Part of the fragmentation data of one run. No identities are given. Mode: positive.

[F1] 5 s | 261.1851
major, 40-100% | 261.1848 / 149.0252
moderate, 10-40% | 205.1234
minor, 0-10% | 232.0248 / 116.0546 / 113.9914

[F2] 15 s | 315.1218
major, 40-100% | 149.0597
moderate, 10-40% | 150.0649 / 105.0349
minor, 0-10% | 113.0298 / 109.8706 / 90.0040

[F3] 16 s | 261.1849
major, 40-100% | 261.1843 / 149.0234
minor, 0-10% | 205.1235

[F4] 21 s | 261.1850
major, 40-100% | 261.1845 / 149.0235
minor, 0-10% | 205.1247 / 133.8967

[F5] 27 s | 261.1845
major, 40-100% | 261.1845 / 149.0233
moderate, 10-40% | 205.1235
minor, 0-10% | 221.8142 / 94.8724 / 86.0964

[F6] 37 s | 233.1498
major, 40-100% | 233.1537 / 187.1472 / 132.1039 / 86.0980
moderate, 10-40% | 217.0533 / 215.1429 / 170.0661 / 101.0726 / 95.0508 / 84.0459

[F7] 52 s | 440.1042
major, 40-100% | 173.0444
moderate, 10-40% | 191.0550 / 99.0092
minor, 0-10% | 184.0749 / 174.0478 / 117.0195 / 110.0723 / 93.0561 / 89.0248 / 75.0454

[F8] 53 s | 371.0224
major, 40-100% | 371.0217 / 227.0163
minor, 0-10% | 308.1622 / 238.0972 / 215.0599 / 120.0825 / 116.0717 / 89.0613 / 86.0975 / 84.0818

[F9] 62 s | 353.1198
major, 40-100% | 353.1208
moderate, 10-40% | 120.0810
minor, 0-10% | 219.1519 / 217.0779 / 207.1151 / 183.1012 / 136.0772 / 125.0972 / 110.0723 / 86.0975

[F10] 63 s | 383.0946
major, 40-100% | 383.0945
moderate, 10-40% | 221.0420 / 185.0449
minor, 0-10% | 186.0459 / 140.0698 / 136.0773 / 129.1039 / 127.0403 / 120.0824 / 110.0720

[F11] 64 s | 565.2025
major, 40-100% | 188.0704
moderate, 10-40% | 205.0969 / 189.0740 / 146.0599
minor, 0-10% | 206.1006 / 170.0620 / 159.0917 / 147.0633 / 144.0807 / 118.0655

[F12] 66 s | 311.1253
major, 40-100% | 216.0542
moderate, 10-40% | 234.0648 / 217.0575 / 198.0436 / 84.9602
minor, 0-10% | 188.0620 / 182.0814 / 136.0756 / 129.1024 / 114.0929

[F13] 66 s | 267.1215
major, 40-100% | 267.1250 / 166.0862
moderate, 10-40% | 120.0810
minor, 0-10% | 249.1266 / 222.1355 / 221.1284 / 209.0820 / 167.0918 / 121.0858 / 75.0646

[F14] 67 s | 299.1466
major, 40-100% | 299.1459
moderate, 10-40% | 136.0636 / 114.0916
minor, 0-10% | 281.1417 / 241.1046 / 229.1578 / 205.0416 / 178.0949 / 116.0724 / 86.0980

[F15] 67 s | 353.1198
major, 40-100% | 353.1203
minor, 0-10% | 219.1525 / 217.0608 / 139.9177 / 136.0767 / 120.0825 / 114.0923 / 110.0725 / 86.0975 / 84.0455

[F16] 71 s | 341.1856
major, 40-100% | 181.0524 / 156.0792 / 110.0730
moderate, 10-40% | 158.1199
minor, 0-10% | 183.1019 / 163.0779 / 157.0806 / 136.0778 / 105.0352 / 86.0980

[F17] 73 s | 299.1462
major, 40-100% | 299.1459
minor, 0-10% | 281.1416 / 251.1282 / 229.1549 / 141.1038 / 123.0820 / 99.0456 / 86.0978 / 84.0822 / 76.0405

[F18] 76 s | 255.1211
major, 40-100% | 255.1198
moderate, 10-40% | 239.1292 / 123.0818 / 114.0929 / 111.0820 / 109.0664 / 99.0454 / 97.0662 / 95.0495 / 93.0712

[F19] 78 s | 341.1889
major, 40-100% | 181.0494 / 156.0767 / 110.0728
moderate, 10-40% | 173.0947 / 163.0750 / 158.1194 / 105.0350 / 86.0978
minor, 0-10% | 323.1518 / 97.0298

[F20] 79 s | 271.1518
major, 40-100% | 271.1557
minor, 0-10% | 243.0575 / 229.0855 / 227.1779 / 225.0461 / 183.0789 / 153.0927 / 114.0927 / 99.0454 / 84.9610

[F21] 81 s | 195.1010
major, 40-100% | 195.1041 / 107.0858
moderate, 10-40% | 177.0908 / 149.0960 / 137.0597 / 135.0803 / 135.0440 / 131.0855 / 109.0650 / 89.0601

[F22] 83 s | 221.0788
major, 40-100% | 221.0784
moderate, 10-40% | 179.0703 / 174.0761 / 171.1279 / 163.0774 / 161.0983 / 119.0508 / 107.0870 / 104.0544 / 102.0565

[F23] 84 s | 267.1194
major, 40-100% | 245.0104 / 136.0774
moderate, 10-40% | 209.0817 / 209.0148 / 199.0273 / 156.0789 / 123.0454 / 113.9653 / 110.0729 / 109.0664

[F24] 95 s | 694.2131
major, 40-100% | 139.0389
moderate, 10-40% | 439.1019 / 421.0916 / 301.0703 / 299.0545 / 287.0547 / 283.0598
minor, 0-10% | 591.1505 / 259.0595 / 179.0341

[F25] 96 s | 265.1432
major, 40-100% | 247.1325 / 203.1065 / 201.1272 / 187.1116 / 175.1115 / 175.0753 / 165.0909 / 161.0959 / 135.0804 / 119.0857

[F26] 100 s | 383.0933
major, 40-100% | 383.0937
minor, 0-10% | 249.0794 / 233.0457 / 219.0829 / 139.0403 / 138.0566 / 123.0453 / 120.0821 / 110.0724 / 86.0976

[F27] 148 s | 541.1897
major, 40-100% | 181.0494
moderate, 10-40% | 219.1014 / 182.0529
minor, 0-10% | 289.1067 / 223.0962 / 220.1048 / 209.0805 / 199.0598 / 189.0908 / 181.0881

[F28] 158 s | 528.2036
major, 40-100% | 181.0494
moderate, 10-40% | 182.0528
minor, 0-10% | 343.1020 / 326.0947 / 325.0914 / 199.0599 / 155.0701 / 140.0467 / 109.0287 / 81.0341

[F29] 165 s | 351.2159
major, 40-100% | 351.2205
moderate, 10-40% | 333.2113 / 293.1787 / 183.1018 / 159.0938 / 125.0978 / 123.0806 / 109.0650 / 107.0858 / 99.0444

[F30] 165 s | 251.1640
major, 40-100% | 251.1677 / 175.1117 / 169.1221 / 133.1012 / 125.0962 / 123.0805 / 111.0807 / 99.0444 / 93.0703 / 85.0653

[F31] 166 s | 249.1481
major, 40-100% | 249.1508 / 191.1063 / 159.0803
moderate, 10-40% | 233.1535 / 133.1012 / 131.0855 / 123.0805 / 99.0444 / 93.0704 / 85.0653

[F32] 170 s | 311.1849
major, 40-100% | 311.1824 / 151.0390
moderate, 10-40% | 209.1171 / 125.0962 / 125.0598 / 123.0806 / 109.0651 / 107.0858 / 99.0445 / 95.0860

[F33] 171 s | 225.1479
major, 40-100% | 225.1466 / 207.1377 / 167.1065 / 149.0980 / 125.0962 / 123.0806 / 121.1013 / 109.1014 / 107.0858 / 99.0444

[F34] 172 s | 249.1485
major, 40-100% | 249.1511 / 163.1117
moderate, 10-40% | 231.1377 / 191.1064 / 189.1302 / 145.1011 / 133.1012 / 105.0703 / 99.0445 / 95.0860

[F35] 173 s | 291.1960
major, 40-100% | 291.2000 / 163.1117 / 139.0388 / 127.1117 / 125.0962 / 123.0806 / 109.0662 / 107.0858 / 99.0445 / 95.0859

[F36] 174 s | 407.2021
major, 40-100% | 407.2035
minor, 0-10% | 389.1935 / 141.0910 / 125.0962 / 123.0805 / 109.0651 / 107.0859 / 99.0445 / 97.0663 / 95.0497

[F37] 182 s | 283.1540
major, 40-100% | 283.1516 / 265.1432 / 247.1367 / 223.1327 / 205.1255 / 99.0445
moderate, 10-40% | 137.0961 / 101.0601 / 95.0859 / 95.0496

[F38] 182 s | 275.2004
major, 40-100% | 149.0960 / 147.1168 / 135.0804 / 133.1012 / 123.0806 / 119.0857 / 109.1015 / 107.0859 / 99.0444 / 95.0859

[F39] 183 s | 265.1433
major, 40-100% | 265.1417 / 249.1523 / 99.0445
moderate, 10-40% | 249.1161 / 231.1379 / 123.0806 / 119.0857 / 109.0651 / 107.0858 / 95.0496

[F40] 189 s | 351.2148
major, 40-100% | 351.2198
minor, 0-10% | 333.2099 / 293.1715 / 153.0910 / 149.0961 / 125.0964 / 123.0805 / 109.0651 / 107.0859 / 99.0445

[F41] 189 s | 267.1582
major, 40-100% | 267.1564 / 183.1015 / 152.0833 / 151.0753
moderate, 10-40% | 249.1522 / 209.1171 / 166.0623 / 123.0806 / 105.0338 / 99.0444

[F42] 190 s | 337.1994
major, 40-100% | 337.1979
minor, 0-10% | 135.0822 / 125.0961 / 123.0806 / 111.0808 / 109.0650 / 107.0858 / 99.0455 / 95.0859 / 95.0496

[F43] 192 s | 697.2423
major, 40-100% | 697.2457
moderate, 10-40% | 184.0736 / 181.0494
minor, 0-10% | 357.1382 / 233.0808 / 137.0612 / 95.0506 / 83.0503 / 81.0342 / 79.0549

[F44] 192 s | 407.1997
major, 40-100% | 389.1920 / 335.1827 / 201.1273 / 165.0909 / 125.0963 / 123.0806 / 109.0651 / 107.0858 / 99.0444 / 95.0496

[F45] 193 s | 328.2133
major, 40-100% | 153.0910 / 137.0597 / 127.0756 / 125.0962 / 123.0806 / 109.0651 / 107.0859 / 99.0445 / 95.0861 / 93.0704

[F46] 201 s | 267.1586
major, 40-100% | 267.1573 / 249.1481 / 209.1172 / 123.0807 / 109.0651 / 107.0858 / 99.0445 / 95.0860 / 93.0704 / 81.0705

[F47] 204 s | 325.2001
major, 40-100% | 147.1167 / 127.1119 / 125.0962 / 123.0806 / 121.1013 / 109.0650 / 107.0858 / 99.0445 / 95.0859 / 81.0704

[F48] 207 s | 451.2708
major, 40-100% | 451.2691
minor, 0-10% | 433.2600 / 393.2260 / 335.1886 / 251.1251 / 137.0597 / 125.0978 / 123.0806 / 109.0652 / 99.0445

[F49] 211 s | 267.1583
major, 40-100% | 267.1620 / 249.1482 / 123.0806 / 121.1028 / 107.0858 / 99.0444 / 95.0860 / 93.0703 / 85.0653 / 81.0705

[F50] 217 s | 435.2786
major, 40-100% | 435.2765
minor, 0-10% | 417.2604 / 377.2307 / 335.1826 / 173.1187 / 167.0700 / 125.0962 / 109.1016 / 107.0858 / 95.0860

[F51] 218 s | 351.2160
major, 40-100% | 351.2203
moderate, 10-40% | 333.2052 / 293.1741 / 209.1203 / 183.1017 / 149.0961 / 125.0962 / 123.0806 / 107.0871 / 99.0445

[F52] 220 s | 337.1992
major, 40-100% | 337.1984
minor, 0-10% | 153.0909 / 125.0979 / 123.0806 / 109.0663 / 107.0859 / 99.0445 / 95.0870 / 93.0713 / 81.0704

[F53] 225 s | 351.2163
major, 40-100% | 351.2141
moderate, 10-40% | 333.2055 / 209.1203 / 149.0961 / 125.0962 / 123.0806 / 107.0858 / 99.0444 / 93.0703
minor, 0-10% | 183.1016

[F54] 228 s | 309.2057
major, 40-100% | 309.2094 / 291.1945 / 205.1221 / 127.1118 / 125.0962 / 123.0806 / 109.1014 / 107.0858 / 99.0808 / 99.0444

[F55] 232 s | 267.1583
major, 40-100% | 267.1565
moderate, 10-40% | 249.1484 / 209.1172 / 149.0960 / 123.0806 / 121.1013 / 107.0859 / 99.0445 / 95.0860 / 81.0704

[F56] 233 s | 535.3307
major, 40-100% | 535.3281
minor, 0-10% | 519.3334 / 517.3177 / 477.2844 / 419.2428 / 335.1832 / 309.1667 / 137.0597 / 125.0961 / 107.0858

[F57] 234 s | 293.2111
major, 40-100% | 277.2206 / 275.2050 / 151.1116 / 125.0962 / 123.0806 / 107.0858 / 99.0444 / 95.0859 / 93.0703 / 81.0705

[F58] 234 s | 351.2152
major, 40-100% | 351.2141
moderate, 10-40% | 149.0962 / 135.0821 / 125.0961 / 123.0807 / 109.0651 / 107.0859 / 99.0444 / 95.0860 / 93.0704

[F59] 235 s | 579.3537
major, 40-100% | 579.3516
minor, 0-10% | 465.2838 / 463.2679 / 227.1268 / 167.0701 / 125.0962 / 109.0664 / 107.0859 / 99.0445 / 93.0704

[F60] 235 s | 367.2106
major, 40-100% | 367.2150 / 107.0858 / 99.0445
moderate, 10-40% | 163.1116 / 133.1011 / 125.0963 / 123.0807 / 109.1015 / 95.0859 / 93.0703

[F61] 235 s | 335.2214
major, 40-100% | 335.2251
moderate, 10-40% | 145.1012 / 133.1029 / 125.0962 / 123.0807 / 109.0651 / 107.0858 / 99.0444 / 95.0859 / 93.0704

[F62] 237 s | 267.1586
major, 40-100% | 267.1566 / 209.1173 / 135.1168 / 107.0858 / 93.0703
moderate, 10-40% | 249.1483 / 231.1380 / 123.0806 / 99.0444 / 81.0704

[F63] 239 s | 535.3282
major, 40-100% | 535.3286
minor, 0-10% | 517.3183 / 477.2827 / 419.2415 / 379.2089 / 309.1673 / 251.1248 / 137.0597 / 125.0961 / 107.0860

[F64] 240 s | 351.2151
major, 40-100% | 351.2142
moderate, 10-40% | 95.0872
minor, 0-10% | 289.0786 / 125.0980 / 123.0824 / 109.0666 / 107.0873 / 99.0457 / 93.0716 / 81.0714

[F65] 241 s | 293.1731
major, 40-100% | 293.1775 / 147.1167 / 127.1119 / 123.0806 / 119.0857 / 107.0859 / 99.0809 / 99.0444 / 95.0860 / 93.0704

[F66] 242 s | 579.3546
major, 40-100% | 579.3519
moderate, 10-40% | 125.0978
minor, 0-10% | 561.3456 / 521.3094 / 463.2681 / 437.2521 / 167.0699 / 109.0651 / 107.0870 / 95.0860

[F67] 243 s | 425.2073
major, 40-100% | 125.0963 / 123.0805 / 109.1015 / 109.0650 / 107.0858 / 101.0601 / 99.0445 / 95.0860 / 83.0498 / 81.0705

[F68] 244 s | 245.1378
major, 40-100% | 189.1121 / 125.0963 / 124.0871 / 121.1014 / 97.1016
moderate, 10-40% | 227.1273 / 163.1117 / 109.1015 / 107.0859 / 83.0862

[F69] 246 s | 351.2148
major, 40-100% | 351.2140
minor, 0-10% | 125.0963 / 123.0808 / 109.1015 / 109.0664 / 107.0859 / 99.0445 / 95.0860 / 93.0704 / 81.0705

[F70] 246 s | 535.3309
major, 40-100% | 535.3275
moderate, 10-40% | 125.0962
minor, 0-10% | 477.2856 / 335.1823 / 149.0961 / 137.0596 / 109.0652 / 107.0858 / 99.0445 / 95.0495

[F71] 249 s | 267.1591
major, 40-100% | 267.1621 / 249.1481 / 231.1376 / 121.1013 / 107.0859 / 99.0444 / 95.0860 / 93.0703 / 85.0653 / 81.0704

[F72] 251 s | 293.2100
major, 40-100% | 277.1479 / 177.0545 / 165.1273 / 151.1117 / 107.0859 / 99.0808 / 95.0859 / 95.0496 / 93.0703 / 81.0704

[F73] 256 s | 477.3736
major, 40-100% | 240.2320
moderate, 10-40% | 241.2352 / 238.1467
minor, 0-10% | 239.1487 / 183.1770 / 125.0962 / 109.1015 / 109.0652 / 107.0859 / 95.0860

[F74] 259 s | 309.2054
major, 40-100% | 309.2094 / 291.1945 / 193.1223 / 125.0962 / 123.0807 / 107.0858 / 99.0445 / 95.0859 / 93.0703 / 81.0705

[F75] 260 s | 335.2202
major, 40-100% | 335.2250
minor, 0-10% | 317.2152 / 151.1137 / 127.0755 / 125.0962 / 123.0807 / 107.0859 / 95.0859 / 93.0703 / 81.0705

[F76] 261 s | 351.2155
major, 40-100% | 351.2202 / 93.0703
moderate, 10-40% | 123.0806 / 109.1014 / 109.0651 / 107.0859 / 99.0809 / 99.0445 / 95.0870 / 81.0704

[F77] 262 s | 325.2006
major, 40-100% | 307.1953 / 125.0961 / 123.0806 / 109.1015 / 109.0652 / 107.0858 / 99.0445 / 95.0859 / 93.0703 / 81.0705

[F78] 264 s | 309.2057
major, 40-100% | 309.2097 / 291.1949 / 205.1224 / 127.1118 / 125.0962 / 107.0859 / 99.0444 / 95.0860 / 93.0703 / 81.0704

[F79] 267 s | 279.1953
major, 40-100% | 279.1995 / 151.1116 / 95.0859 / 81.0704
moderate, 10-40% | 261.1890 / 109.1015 / 109.0651 / 107.0858 / 95.0495 / 93.0703

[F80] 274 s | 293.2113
major, 40-100% | 275.2052 / 177.1636 / 151.1116 / 125.0962 / 121.1013 / 107.0858 / 95.0859 / 95.0496 / 93.0703 / 81.0705

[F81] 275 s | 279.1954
major, 40-100% | 279.1995 / 135.1169 / 127.1118 / 125.0598 / 109.1015 / 109.0651 / 107.0858 / 95.0859 / 93.0703 / 81.0704

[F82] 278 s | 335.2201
major, 40-100% | 317.2104 / 291.1957 / 133.1011 / 125.0962 / 123.0807 / 109.1027 / 107.0858 / 95.0859 / 93.0704 / 85.0653

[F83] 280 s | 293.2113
major, 40-100% | 293.2155 / 275.2003 / 163.1115 / 151.1116 / 109.1014 / 107.0858 / 95.0860 / 95.0496 / 93.0703 / 81.0704

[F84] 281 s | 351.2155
major, 40-100% | 351.2140
moderate, 10-40% | 149.0962 / 125.0963 / 121.1028 / 109.0663 / 107.0858 / 99.0444 / 95.0860 / 93.0703 / 81.0705

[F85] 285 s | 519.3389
major, 40-100% | 519.3336
moderate, 10-40% | 125.0962 / 109.1014 / 107.0858 / 95.0859
minor, 0-10% | 123.0806 / 121.1013 / 119.0859 / 93.0703 / 81.0704

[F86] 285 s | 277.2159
major, 40-100% | 135.1168 / 121.1013 / 119.0858 / 109.1014 / 107.0858 / 105.0702 / 95.0859 / 93.0703 / 91.0556 / 81.0704

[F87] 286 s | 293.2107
major, 40-100% | 277.2207 / 151.1116 / 109.1014 / 107.0858 / 99.0808 / 99.0445 / 95.0859 / 95.0496 / 93.0703 / 81.0704

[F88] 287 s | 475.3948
major, 40-100% | 240.2319
moderate, 10-40% | 475.3923 / 241.2352 / 236.1675
minor, 0-10% | 149.0596 / 125.0963 / 123.0805 / 109.1015 / 107.0858 / 95.0860

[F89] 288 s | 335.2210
major, 40-100% | 335.2190
moderate, 10-40% | 151.1117 / 133.1012 / 125.0977 / 123.0806 / 121.1028 / 107.0858 / 95.0860 / 93.0702 / 81.0712

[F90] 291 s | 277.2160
major, 40-100% | 135.1168 / 133.1013 / 121.1013 / 119.0856 / 109.1014 / 107.0858 / 105.0702 / 95.0860 / 93.0703 / 81.0704

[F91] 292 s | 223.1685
major, 40-100% | 205.1586 / 187.1480 / 145.1010 / 107.0858 / 95.0859 / 93.0703 / 81.0704
moderate, 10-40% | 121.1013 / 109.1014 / 105.0702

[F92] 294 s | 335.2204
major, 40-100% | 335.2189
moderate, 10-40% | 95.0869 / 93.0703
minor, 0-10% | 133.1014 / 125.0962 / 109.1014 / 109.0650 / 107.0859 / 99.0819 / 81.0705

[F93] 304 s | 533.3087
major, 40-100% | 533.3158 / 453.3361
moderate, 10-40% | 471.3471 / 137.1342 / 125.0962 / 109.1014 / 107.0858 / 95.0860 / 93.0703 / 81.0704

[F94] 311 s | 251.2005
major, 40-100% | 251.2044 / 217.1949 / 135.1168 / 133.1012 / 121.1013 / 109.1014 / 99.0808 / 95.0859 / 93.0703 / 81.0704

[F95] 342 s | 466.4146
major, 40-100% | 133.0878 / 89.0612
moderate, 10-40% | 421.3608 / 239.1528 / 177.1125 / 87.0456 / 85.1027
minor, 0-10% | 422.3549 / 109.1029 / 81.0714

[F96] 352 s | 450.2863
major, 40-100% | 325.2709
moderate, 10-40% | 369.2971 / 326.2743
minor, 0-10% | 405.2278 / 370.3004 / 327.2783 / 195.1228 / 133.0858 / 89.0602 / 85.1016

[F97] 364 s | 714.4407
major, 40-100% | 589.4282
moderate, 10-40% | 634.4578 / 633.4539 / 590.4314
minor, 0-10% | 635.4599 / 591.4342 / 133.0859 / 112.0872 / 110.0716 / 89.0602

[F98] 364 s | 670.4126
major, 40-100% | 545.4020
moderate, 10-40% | 590.4314 / 589.4278 / 546.4052
minor, 0-10% | 591.4337 / 547.4076 / 133.0859 / 110.0715 / 89.0602 / 87.0446

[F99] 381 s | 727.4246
major, 40-100% | 647.4699 / 603.4436
moderate, 10-40% | 648.4728 / 604.4467
minor, 0-10% | 649.4764 / 517.4044 / 516.3928 / 515.3901 / 87.0451 / 85.0771

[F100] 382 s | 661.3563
major, 40-100% | 661.3560
moderate, 10-40% | 582.4891 / 471.3655 / 89.0601
minor, 0-10% | 541.4166 / 495.2737 / 439.2099 / 427.3467 / 133.0876 / 85.0771

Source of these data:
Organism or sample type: Homo sapiens
Acquired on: Q Exactive
Study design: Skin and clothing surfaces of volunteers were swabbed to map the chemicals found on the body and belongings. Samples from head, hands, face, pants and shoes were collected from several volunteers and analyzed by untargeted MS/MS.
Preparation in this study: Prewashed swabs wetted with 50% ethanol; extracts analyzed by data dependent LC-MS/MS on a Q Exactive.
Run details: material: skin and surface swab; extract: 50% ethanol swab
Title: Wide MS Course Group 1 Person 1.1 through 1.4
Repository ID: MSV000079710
